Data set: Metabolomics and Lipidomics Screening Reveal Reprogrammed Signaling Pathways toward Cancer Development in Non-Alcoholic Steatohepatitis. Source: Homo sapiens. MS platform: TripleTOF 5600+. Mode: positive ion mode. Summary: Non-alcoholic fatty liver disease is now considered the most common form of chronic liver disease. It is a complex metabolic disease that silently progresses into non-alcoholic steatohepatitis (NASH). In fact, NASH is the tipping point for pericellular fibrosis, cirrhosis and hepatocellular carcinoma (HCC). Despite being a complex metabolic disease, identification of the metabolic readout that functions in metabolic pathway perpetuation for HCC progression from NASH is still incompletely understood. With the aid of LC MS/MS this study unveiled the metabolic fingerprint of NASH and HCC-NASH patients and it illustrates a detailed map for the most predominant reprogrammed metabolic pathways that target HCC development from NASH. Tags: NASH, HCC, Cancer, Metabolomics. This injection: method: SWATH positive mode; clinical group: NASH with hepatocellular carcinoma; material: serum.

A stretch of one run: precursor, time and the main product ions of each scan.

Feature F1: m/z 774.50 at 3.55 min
strong (>30%): 767.631 766.799 764.832 761.214 760.575 760.221 759.241 759.187 758.229 571.025 467.373 355.073 242.023 220.044 114.893
medium (5-30%): 772.683 768.637 761.621 760.830 752.839 751.534 748.285 740.583 730.567 693.858 680.781 618.679 584.966 504.112 493.377 426.347 417.897 342.008 281.052 226.041 112.900

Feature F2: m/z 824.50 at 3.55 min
strong (>30%): 822.734 821.183 815.624 813.649 812.667 811.721 810.643 806.647 803.709 801.695 793.877 749.514 552.509 551.511 356.069 242.021 226.050 112.894
medium (5-30%): 820.787 815.818 806.038 803.630 802.757 802.565 704.849 700.469 655.880 630.701 607.757 599.738 577.535 575.499 565.481 531.889 282.054 114.891

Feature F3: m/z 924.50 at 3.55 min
strong (>30%): 922.010
medium (5-30%): 908.252 906.270 906.210 904.850 904.740 883.861 865.987 856.711 855.864 791.899 713.834 703.792 605.549 575.797 553.778 537.807 503.117 242.016 114.893 112.895

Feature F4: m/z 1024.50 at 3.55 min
strong (>30%): 112.896
medium (5-30%): 1007.886 1003.841 1000.975 987.620 978.667 932.652 909.776 880.572 869.772 257.999 242.024 114.893
weak (<5%): 347.042

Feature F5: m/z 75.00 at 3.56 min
strong (>30%): 60.045 59.051
medium (5-30%): 69.068 69.046 67.053 61.036 58.062 56.048 55.054 53.037 53.002 51.023
weak (<5%): 73.064 72.046 70.064 65.039 57.034 54.030

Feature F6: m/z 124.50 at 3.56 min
strong (>30%): 119.033 118.085 86.095 58.064
medium (5-30%): 120.024 116.067 114.065 110.034 94.038 93.059 92.022 91.053 90.054 87.099 84.078 84.043 82.038 81.069 79.053 78.042 77.037 73.063 72.080 70.064 69.068 66.043 65.038 59.071 59.049 57.056 56.048 55.054 55.028 53.039 51.022
weak (<5%): 67.028

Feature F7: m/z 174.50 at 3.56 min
strong (>30%): 165.055 136.076 123.043 119.049 91.053
medium (5-30%): 169.037 166.058 162.113 157.098 149.022 147.044 141.040 137.079 137.050 124.047 120.054 107.048 95.048 92.055 77.037 70.064 65.037
weak (<5%): 163.042 158.098 152.061 152.012 148.049 135.044 131.085 118.066 117.063 103.047 93.067 81.068 69.069 58.064

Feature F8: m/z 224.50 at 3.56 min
strong (>30%): 219.173 205.159 204.062 203.054 149.023 142.085
medium (5-30%): 220.181 217.197 209.152 207.174 207.034 206.164 205.065 203.146 202.128 182.082 177.127 176.067 169.037 165.054 161.094 159.067 155.074 145.101 143.084 141.001 136.074 129.070 121.029 119.085 111.117 95.084 71.051 70.065 69.070 57.070

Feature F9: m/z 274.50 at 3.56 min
strong (>30%): 149.024
medium (5-30%): 226.046 159.029 150.079 150.025 137.046
weak (<5%): 270.282 259.202 258.110 257.193 251.170 242.021 229.213 223.093 206.085 205.085 201.048 176.068 175.113 164.919 161.095 132.103 123.054 121.027 86.096 57.070

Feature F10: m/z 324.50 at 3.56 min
strong (>30%): 242.020 226.044 204.061 203.053 182.081 176.062 165.052 159.027 137.045
medium (5-30%): 313.271 301.139 299.984 293.872 289.260 283.998 283.110 270.971 234.976 227.052 223.126 199.167 197.926 197.120 193.121 192.040 183.085 180.892 175.002 164.919 158.912 154.049 142.936 136.076 135.002 132.103 112.896

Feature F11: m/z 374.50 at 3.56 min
strong (>30%): 371.099 356.067 355.068 266.998 226.043
medium (5-30%): 372.100 358.061 357.063 285.005 282.045 281.048 268.996 267.999 265.019 250.966 242.016 207.035 204.063 203.051 199.921 182.080 180.892 176.065 165.054 149.022 73.046
weak (<5%): 369.925 354.096 283.048 257.993 227.046 196.866 164.918 147.065 136.074 129.052

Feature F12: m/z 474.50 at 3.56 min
strong (>30%): 445.118 429.084 342.016 341.017 226.044 221.081 207.033 147.065
medium (5-30%): 463.136 462.146 459.182 447.120 446.118 431.089 430.099 370.122 369.124 343.014 325.987 324.990 295.101 281.053 267.000 257.993 243.027 242.014 225.045 223.064 222.087 220.039 180.895 176.065 164.919 149.048 112.894 73.047

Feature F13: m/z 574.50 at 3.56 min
strong (>30%): 561.549 551.516 550.218 537.444 535.468 505.921 429.091 383.943 355.077 313.277 248.024 242.017 226.045 222.086 221.087 207.031
medium (5-30%): 565.479 564.569 564.504 559.502 553.851 552.491 552.208 513.822 445.059 392.910 378.003 370.126 367.980 317.980 257.988 225.145 212.977 164.917 114.890 112.895

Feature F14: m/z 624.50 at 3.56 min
strong (>30%): 613.194 612.182 611.184 610.178 355.070
medium (5-30%): 615.195 603.536 595.437 565.482 537.850 491.812 490.057 467.849 437.079 402.999 400.984 395.903 383.944 371.110 369.116 358.065 357.070 356.063 313.268 283.053 281.048 268.982 268.001 267.005 242.018 226.045 223.092 221.087 207.028 196.868 149.048

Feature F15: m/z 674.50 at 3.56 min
strong (>30%): 431.092 430.080 429.092 355.066 342.012 341.014 308.876 257.994 243.017 242.018 226.044 221.082 219.017 207.041 204.066 112.892
medium (5-30%): 666.764 651.514 650.916 549.791 507.787 483.942 481.882 432.086 424.806 401.025 400.979 382.304 370.113 368.844 357.920 344.014 281.052 232.894 223.075 220.045

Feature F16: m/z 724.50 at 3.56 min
strong (>30%): 724.492 722.611 716.565 711.738 710.612 703.657 702.695 690.714 671.901 657.896 632.656 583.853 563.800 536.975 429.087 226.046 221.015 220.035 219.022 114.893
medium (5-30%): 714.608 713.287 712.563 704.939 701.673 692.746 677.914 569.852 557.813 419.942 359.951 287.942 257.993 242.016 203.048 112.894

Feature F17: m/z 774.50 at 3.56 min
strong (>30%): 766.648 761.214 760.827 760.225 759.222 758.225
medium (5-30%): 772.734 772.604 771.580 770.813 767.772 767.672 766.892 765.698 764.668 763.762 762.748 762.217 760.055 757.712 752.794 750.832 750.581 737.692 726.663 712.872 705.929 668.672 551.507 467.401 429.069 257.997 242.017 220.038 219.025 112.897

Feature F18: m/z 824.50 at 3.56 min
strong (>30%): 819.747 813.738 811.717 810.570 806.350 801.692 777.696 766.759 755.895 677.932 665.940 629.021 584.863 551.503 355.073 242.029 220.036
medium (5-30%): 698.474 655.710 645.835 638.527 637.921 575.526 554.510 547.459 537.470 496.389 417.893 369.126 356.075 283.027 260.004 257.993 219.024 114.893 112.895

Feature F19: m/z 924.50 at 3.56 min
strong (>30%): 921.982 913.597 909.247 908.229 906.259 905.825 904.828 902.838 887.719 792.698 712.808
medium (5-30%): 922.759 918.743 914.929 911.788 908.822 908.571 907.214 906.842 906.763 904.876 904.442 903.844 901.843 887.037 886.693 883.525 873.688 871.931 871.514 870.732 854.587 831.869 826.453 758.448 605.552

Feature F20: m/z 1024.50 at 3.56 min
strong (>30%): 1017.625 1011.327 1010.739 1008.886 1007.796 995.750 995.544 989.745 988.834 988.042 985.549 985.394 977.660 947.873 902.664 879.688 867.583 841.562 825.588 807.750 242.023 112.896
medium (5-30%): 1020.735 1019.793 1017.138 1014.487 1007.599 993.599 978.062 965.726 956.785 922.724 834.054 779.296 257.993 220.035

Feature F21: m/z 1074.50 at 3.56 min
strong (>30%): 1059.782 1057.815 1057.618 1053.516 959.500 907.784 841.616 220.029
medium (5-30%): 1066.579 1053.727 901.701 242.019 116.889 112.895
weak (<5%): 114.890

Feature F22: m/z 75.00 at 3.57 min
strong (>30%): 61.035 60.043 59.052
medium (5-30%): 70.064 69.070 69.043 68.047 65.037 58.064 57.055 56.048 55.052 53.000
weak (<5%): 72.077 58.032 53.039 51.021

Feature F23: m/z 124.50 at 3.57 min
strong (>30%): 119.034 118.085 91.052 86.095 69.069 58.064
medium (5-30%): 121.028 117.064 116.073 114.063 110.034 109.009 107.048 103.054 94.038 93.062 90.055 87.098 84.042 82.040 81.069 78.034 77.036 73.063 72.079 70.064 67.052 66.043 65.037 59.070 59.049 57.058 56.048 55.054 55.025 51.022

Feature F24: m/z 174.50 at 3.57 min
strong (>30%): 165.055 136.076 123.044 119.049 91.053
medium (5-30%): 169.034 166.057 163.040 162.111 149.023 147.044 141.041 137.080 124.045 120.052 118.071 107.047 103.043 95.048 92.055 77.038 70.064 65.038
weak (<5%): 170.092 157.097 152.009 137.049 130.085 129.073 121.062 117.062 96.051 93.067 69.069 67.053 59.059

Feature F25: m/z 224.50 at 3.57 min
strong (>30%): 220.182 205.160 204.061 203.053 169.037 149.024
medium (5-30%): 221.187 219.174 217.196 217.106 214.093 209.156 207.176 207.033 206.165 203.145 202.119 191.011 177.129 165.056 159.068 158.026 145.104 142.089 141.001 136.076 133.101 129.070 129.014 121.029 119.087 91.054 77.039 70.065 69.070 57.070

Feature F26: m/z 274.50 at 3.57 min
strong (>30%): 149.024
medium (5-30%): 226.046 205.090 159.030 150.079 150.026 137.046
weak (<5%): 258.114 242.015 235.207 180.900 176.065 175.117 164.923 161.097 141.066 136.075 132.100 123.052 122.031 121.028 86.097 57.070

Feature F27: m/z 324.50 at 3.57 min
strong (>30%): 226.046 197.925 182.081 165.055 159.028 137.043 136.074
medium (5-30%): 316.163 302.221 262.950 242.020 223.065 207.031 204.061 203.053 201.175 200.951 192.040 183.084 176.065 174.996 164.918 153.071 147.073 147.040 142.939 137.079 135.002 132.101 123.078 123.044 119.051 112.896 111.118 82.944 80.946

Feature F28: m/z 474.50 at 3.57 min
strong (>30%): 446.119 445.121 430.086 429.092 341.019 226.047 221.087 207.034 147.066
medium (5-30%): 464.147 462.144 461.181 460.172 459.163 451.490 448.121 447.123 431.083 371.107 370.130 369.123 343.011 342.019 324.992 295.107 282.052 281.052 242.025 227.049 222.087 209.032 208.034 164.922 149.047 148.068 73.048

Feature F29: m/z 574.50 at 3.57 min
strong (>30%): 565.480 562.975 560.977 557.087 552.515 551.506 550.221 535.510 383.947 371.114 355.064 242.017 226.045 223.083 221.082
medium (5-30%): 564.558 564.357 564.263 559.845 557.487 552.269 551.209 551.110 537.503 533.972 533.046 526.914 524.486 523.461 516.907 505.863 494.770 357.933 322.827 257.992 207.014

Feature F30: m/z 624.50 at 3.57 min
strong (>30%): 612.181 611.184 610.181
medium (5-30%): 620.941 615.197 614.181 613.173 600.523 357.062 356.069 355.067 281.048 266.994 221.079
weak (<5%): 609.211 607.747 607.214 603.559 579.949 571.925 570.823 555.874 534.828 473.865 457.896 425.951 383.962 369.115 358.067 295.106 282.053 257.991 242.015 226.051 222.085 220.034

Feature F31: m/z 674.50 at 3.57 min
strong (>30%): 666.403 649.839 514.835 431.092 430.101 429.088 401.925 355.072 341.011 281.046 227.053 226.048 221.085 207.037 112.895
medium (5-30%): 603.955 478.927 447.897 400.978 399.931 356.076 341.307 338.799 325.881 322.827 264.000 258.987 257.994 242.015 238.845 220.038 219.027 196.872 180.898 164.922 147.070

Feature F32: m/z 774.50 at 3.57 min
strong (>30%): 768.672 760.219 759.213 758.231 753.680 631.726 282.058 281.053 220.034
medium (5-30%): 770.227 769.765 763.657 763.201 752.885 743.653 730.845 723.982 721.761 711.828 708.832 665.725 643.863 612.924 612.739 561.887 551.525 505.119 503.104 479.859 355.062 341.984 341.012 257.995 242.020 226.047 221.083

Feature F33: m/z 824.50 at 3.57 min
strong (>30%): 812.377 577.510 575.508 551.502 549.468 357.063 281.043 257.991 242.016 112.895
medium (5-30%): 822.714 815.628 813.601 810.659 804.631 800.814 774.553 704.669 696.483 695.875 691.713 669.863 669.695 635.747 600.506 578.535 566.536 563.523 560.572 551.076 295.099 279.224 226.047 204.067 150.985 114.893

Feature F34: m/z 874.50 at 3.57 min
strong (>30%): 867.820 867.653 865.747 860.601 858.668 853.803 851.675 839.828 835.800 821.831 812.779 620.528 608.583 607.545 580.535 579.532 578.522 577.508 570.061 551.510 257.993 220.032 112.892
medium (5-30%): 871.593 865.799 864.832 864.690 864.545 863.644 859.714 855.748 835.717 655.948 555.811 242.023 114.888

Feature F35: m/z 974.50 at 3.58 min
strong (>30%): 964.296 962.788 960.738 951.472 904.570 891.754 856.632 788.746 787.652 605.590 503.120 112.894
medium (5-30%): 972.650 963.901 961.754 939.513 925.871 841.600 793.624 257.991 242.025
weak (<5%): 96.928

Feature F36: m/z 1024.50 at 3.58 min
strong (>30%): 1015.405 1013.596 1011.727 1008.607 1006.750 1000.689
medium (5-30%): 1014.716 1003.685 1002.754 1002.088 1001.610 1001.368 995.180 992.063 990.756 979.210 971.479 969.710 945.865 861.840 257.993 242.023 175.002 114.895 112.890
weak (<5%): 96.920

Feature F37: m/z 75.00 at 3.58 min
strong (>30%): 60.043 59.049
medium (5-30%): 70.064 69.070 69.044 65.037 61.035 57.055 56.049 55.053 53.001
weak (<5%): 73.061 67.052 58.066 54.005 53.036 51.022 50.012

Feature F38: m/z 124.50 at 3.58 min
strong (>30%): 119.038 118.088 91.055 86.097 69.070 58.065
medium (5-30%): 121.030 119.090 115.061 114.070 110.036 107.048 105.071 94.040 93.034 92.057 90.054 87.101 84.081 84.045 81.071 79.055 77.039 73.066 70.066 65.039 59.074 59.050 57.057 56.051 55.055 55.029 51.023
weak (<5%): 83.050 78.042 72.081

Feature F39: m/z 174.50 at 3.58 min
strong (>30%): 165.055 136.076 123.044 119.049 91.055
medium (5-30%): 169.036 166.057 162.112 152.012 149.024 147.045 137.078 137.048 124.049 120.054 107.050 95.049 92.057 77.039
weak (<5%): 170.094 163.116 163.068 161.093 160.097 159.031 157.097 148.048 141.041 135.111 135.045 132.104 118.089 103.041 81.070 70.064 65.039

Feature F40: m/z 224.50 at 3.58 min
strong (>30%): 220.182 205.158 204.065 149.022 142.085
medium (5-30%): 219.175 214.093 207.176 207.033 206.161 205.069 203.143 203.054 202.120 191.003 182.082 177.126 177.056 176.068 173.081 169.037 165.054 159.064 145.102 143.085 141.001 131.084 129.070 128.061 121.030 119.086 93.069 91.054 70.065 69.071 57.070
